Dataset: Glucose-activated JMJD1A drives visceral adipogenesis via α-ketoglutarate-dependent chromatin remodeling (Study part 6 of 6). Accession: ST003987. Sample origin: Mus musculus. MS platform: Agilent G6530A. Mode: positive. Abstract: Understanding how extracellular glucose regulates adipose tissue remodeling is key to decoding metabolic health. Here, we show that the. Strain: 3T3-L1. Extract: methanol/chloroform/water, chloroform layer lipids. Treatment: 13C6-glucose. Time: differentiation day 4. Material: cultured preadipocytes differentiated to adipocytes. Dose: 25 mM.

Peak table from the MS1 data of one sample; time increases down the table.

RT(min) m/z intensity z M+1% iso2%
3.06 123.053 3.4e2 - - -
3.07 158.154 7.2e2 - - -
3.07 205.069 3.1e2 - - -
3.08 187.133 3.8e2 - - -
3.08 144.103 3.2e2 - - -
3.13 296.238 4.3e2 - - -
3.13 235.168 3.0e2 - - -
3.16 269.214 4.2e2 - - -
3.16 167.106 3.4e2 - - -
3.17 237.183 4.1e2 1 26 -
3.17 854.060 3.8e2 - - -
3.17 626.278 3.1e2 - - -
3.17 253.183 3.0e2 - - -
3.20 119.088 5.7e2 - - -
3.20 219.175 3.9e2 - - -
3.21 252.188 7.9e2 - - -
3.21 414.302 5.0e2 - - -
3.23 400.286 9.8e2 - - -
3.23 595.260 3.2e2 - - -
3.24 269.215 4.1e2 - - -
3.24 100.115 3.7e2 - - -
3.26 185.119 2.7e2 - - -
3.28 436.343 3.4e2 - - -
3.29 168.035 3.4e2 - - -
3.29 226.196 3.3e2 - - -
3.31 102.127 4.4e2 - - -
3.32 219.175 4.1e2 - - -
3.32 148.095 2.8e2 - - -
3.35 261.149 3.0e2 - - -
3.36 237.179 3.7e2 - - -
3.37 280.161 3.6e2 - - -
3.38 109.100 4.9e2 - - -
3.38 155.108 3.8e2 - - -
3.38 183.089 3.2e2 - - -
3.39 122.091 3.2e2 - - -
3.40 173.154 4.0e2 - - -
3.40 115.113 3.6e2 - - -
3.42 387.273 3.0e2 - - -
3.44 366.370 4.1e2 - - -
3.44 327.007 3.7e2 - - -
